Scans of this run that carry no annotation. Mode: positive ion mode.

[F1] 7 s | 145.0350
main peaks: 84.9597	102.9701	120.9807	122.0191 | other peaks: 55.9348	56.9652	62.9294	77.9408	85.9630	90.9476	97.0075	100.1119	103.9554	108.9581	116.9718	117.9796	118.9671	119.9749	121.9660	125.9859	135.0074	138.9912	145.0351

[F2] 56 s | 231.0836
main peaks: 231.0837 | other peaks: 55.9349	72.0809	72.9378	84.9597	90.9475	125.9611	128.9505	130.9656	131.9740	146.9611	148.9767	158.9619	161.9605	164.9663	166.9452	173.0799	177.9928	179.9712	182.9754	184.9559	192.9612	207.9664	208.0020	208.9549	210.9717	215.9771

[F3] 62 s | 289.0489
main peaks: 261.0541	279.0644 | other peaks: 56.9652	84.9597	85.0648	132.0810	174.0221	192.0329	206.0490	210.0439	215.0494	217.0646	222.0436	231.0433	233.0595	235.0752	237.9082	243.0435	244.0273	255.9185	262.0579	265.9016	280.0688	284.0706	289.0490

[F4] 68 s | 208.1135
main peaks: 84.9596	148.0658	149.0592	190.0758	203.9384	208.1135 | other peaks: 72.0445	102.9701	119.0684	120.0474	120.9808	125.9861	138.0581	143.9967	146.0600	146.0879	146.9816	147.0633	172.0397	173.0742	184.9095	184.9689	185.9275	186.9348	191.0806	192.0688	197.1733

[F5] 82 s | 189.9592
main peaks: 107.9059	121.9660	139.9818	143.9271	148.9768	166.9431	166.9877	167.9777 | other peaks: 55.0731	55.9348	56.9653	84.9595	88.9528	90.9475	95.9666	102.0547	105.9630	107.9495	113.9633	116.9658	118.9495	120.9648	121.9735	123.9724	125.9162	130.9660	131.9743	147.0635	148.9330

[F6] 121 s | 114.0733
main peaks: 91.0573 | other peaks: 55.9348	71.0293	72.9373	73.0470	79.0211	81.0002	90.9476	92.0566	92.0609	93.0365	95.0159	108.9582	109.0677	114.0732

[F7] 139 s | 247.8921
main peaks: 60.0813	84.9597	146.0601	188.0708	237.9082 | other peaks: 102.9696	131.9164	179.9018	181.9204	224.9282

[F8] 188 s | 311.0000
main peaks: 226.0388	287.9840	305.9944 | other peaks: 84.9595	96.0149	133.9158	134.0127	193.2134	208.0286	224.0233	269.9747	288.9243	288.9866	306.9974

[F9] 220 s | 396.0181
main peaks: 214.1208	269.0476	270.0556	286.0505	302.0452	313.0374	314.0447	316.0247 | other peaks: 118.0862	124.0872	195.0088	196.0166	197.0238	197.0948	198.1026	213.0201	213.1130	215.1241	243.0455	255.0326	271.0616	284.0333	285.0427	287.0580	288.0644	300.0296	301.0372	303.0497	306.0759	315.0473	317.0277	318.0397	320.0566	331.0485	332.0512	334.0365

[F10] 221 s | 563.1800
main peaks: 285.0984	303.1088 | other peaks: 129.0870	130.0949	147.0979	148.1055	210.0516	228.0622	284.0972	286.1011	302.1077	304.1119	326.1257

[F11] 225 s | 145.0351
main peaks: 84.9597	102.9701	121.9660	122.0191 | other peaks: 56.9652	62.9293	81.0144	85.9632	90.0195	97.0075	100.1117	103.9556	104.0088	116.9718	118.9672	120.9807	138.9912	145.0350

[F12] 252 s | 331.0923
main peaks: 285.8521	308.8665	331.0919 | other peaks: 85.0285	149.0592	182.1174	196.9639	254.0804	270.0756	303.8629	308.8361	308.8956

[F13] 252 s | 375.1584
main peaks: 148.0504	176.0817	375.1585 | other peaks: 133.0756	148.0867	149.0545	149.0910	177.0854	178.0878	239.1118

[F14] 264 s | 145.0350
main peaks: 84.9597	118.0650	121.9660	122.0191 | other peaks: 56.9651	62.9294	81.0143	85.0397	85.9629	89.0213	90.0194	97.0075	100.1121	102.9702	103.9554	104.0085	116.9719	118.9672	119.9751	120.9807	135.0073	138.9910	145.0348

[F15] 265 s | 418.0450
main peaks: 159.1170	160.1199	346.0604 | other peaks: 62.9397	231.1393	328.0511	418.0471

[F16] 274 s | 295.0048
main peaks: 167.0013	185.0121	248.9735	266.9842 | other peaks: 113.9635	148.9906	160.8939	169.0168	187.0284	203.0219	226.8942	230.9622	237.8140	267.0134	271.9885	284.9948	290.0008

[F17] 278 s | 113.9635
main peaks: 71.0293	72.9373	80.0345	90.0007	90.9476	91.0572	99.0059 | other peaks: 55.9348	59.0608	60.9580	62.0241	68.0497	70.0654	71.9404	72.0808	73.0470	79.0542	81.0143	83.0603	89.0395	91.0005	96.0807	100.0056	100.0241	108.0109	108.9582	113.9636

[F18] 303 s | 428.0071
main peaks: 214.0848	245.1031	305.0321	332.0200 | other peaks: 155.9744	204.0757	246.0500	261.0185	289.7555	306.0322	314.0035	318.9348	334.0351	346.0337	350.0264	366.8800	409.2896	412.0122

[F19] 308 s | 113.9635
main peaks: 71.0293	72.9373	80.0345	90.0007	90.9476	91.0007	99.0059 | other peaks: 55.9348	59.0608	60.9580	62.0239	68.0497	69.0701	71.9405	72.0809	79.0544	83.0604	91.0572	92.0000	96.0806	100.0058	100.0241	108.0114	108.9581	109.0106	113.9637

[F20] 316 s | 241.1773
main peaks: 241.1774 | other peaks: 52.9034	113.9636	128.9509	131.9743	141.9585	146.9620	159.9690	176.9721	194.9816	208.8834	231.8991	236.8775

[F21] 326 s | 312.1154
main peaks: 192.9103	220.9054	221.1072	248.8993	264.1485	266.9108	312.1148 | other peaks: 84.9598	85.0892	96.1079	102.9706	195.0917	210.9206	238.9157

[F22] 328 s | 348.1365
main peaks: 203.0432	204.0468 | other peaks: 165.0693	166.0775	167.0807	201.0463	202.0501	255.8796

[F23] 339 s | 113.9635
main peaks: 71.0293	72.9374	80.0345 | other peaks: 55.9348	59.0608	62.0243	68.0498	72.0810	83.0605	90.0007	90.9476	91.0006	91.0572	91.9996	99.0060	100.0058	100.0241	108.0110	108.9583	109.0112	113.9634

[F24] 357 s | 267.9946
main peaks: 181.0173	199.0278	220.9061	262.9898 | other peaks: 54.9551	62.9822	63.0232	81.1108	102.0945	184.0049	192.9113	210.9221	217.0388	220.8041	221.9070	238.9169

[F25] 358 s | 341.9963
main peaks: 179.9867	197.9972	277.9533 | other peaks: 55.8908	63.0335	81.0699	86.0963	177.1269	180.9897	199.0003	203.2180	216.0069	221.0133	222.0186	253.0761	259.9427	295.9636	297.0636

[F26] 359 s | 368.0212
main peaks: 206.0109	224.0216 | other peaks: 60.0813	85.0284	98.9620	116.9717	139.9877	140.9843	144.0983	154.9995	178.0162	182.9950	199.0276	201.0053	207.0142	214.9852	222.0215	223.0254	225.0254	238.0001	247.0368	262.9892	281.0004	285.9602	304.0146

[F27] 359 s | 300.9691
main peaks: 179.9867	197.9973 | other peaks: 55.9350	89.0597	91.9242	95.0857	133.0858	133.1003	180.9893	199.0010	206.8874	219.8965	221.0130	224.8986	226.0083	226.0997	232.9851	235.8701	237.9082	253.8806	255.0681	255.1122	255.9191	277.9531	278.8721	282.2789	283.0627

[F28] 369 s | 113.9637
main peaks: 71.0294	80.0345	99.0059 | other peaks: 55.9349	62.0243	68.0497	69.0702	70.0654	71.9404	72.0811	72.9374	79.0543	83.0605	90.0007	90.9477	91.0007	91.0574	100.0059	100.0242	108.0112	108.9582	109.0115	113.9637

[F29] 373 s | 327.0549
main peaks: 184.0881	272.0122 | other peaks: 128.8854	171.0806	185.0946	186.1036	217.1941	227.0159	228.9922	233.2407	240.2161	242.0015	244.0170	245.0250	245.9973	248.0132	260.0137	261.0205	262.0279	264.0073	271.0048	273.0156	274.0284	280.2894	286.0279	292.0004	304.0388

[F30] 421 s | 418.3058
main peaks: 132.0766	418.3064 | other peaks: 90.0549	114.0662	161.1329

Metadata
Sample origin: Homo sapiens
Instrument: Q Exactive
Run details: dose: dilution factor 1; method: Luna 1.6 um C18 PS; material: serum (NIST SRM 1950); extract: 80% ethanol
Dataset: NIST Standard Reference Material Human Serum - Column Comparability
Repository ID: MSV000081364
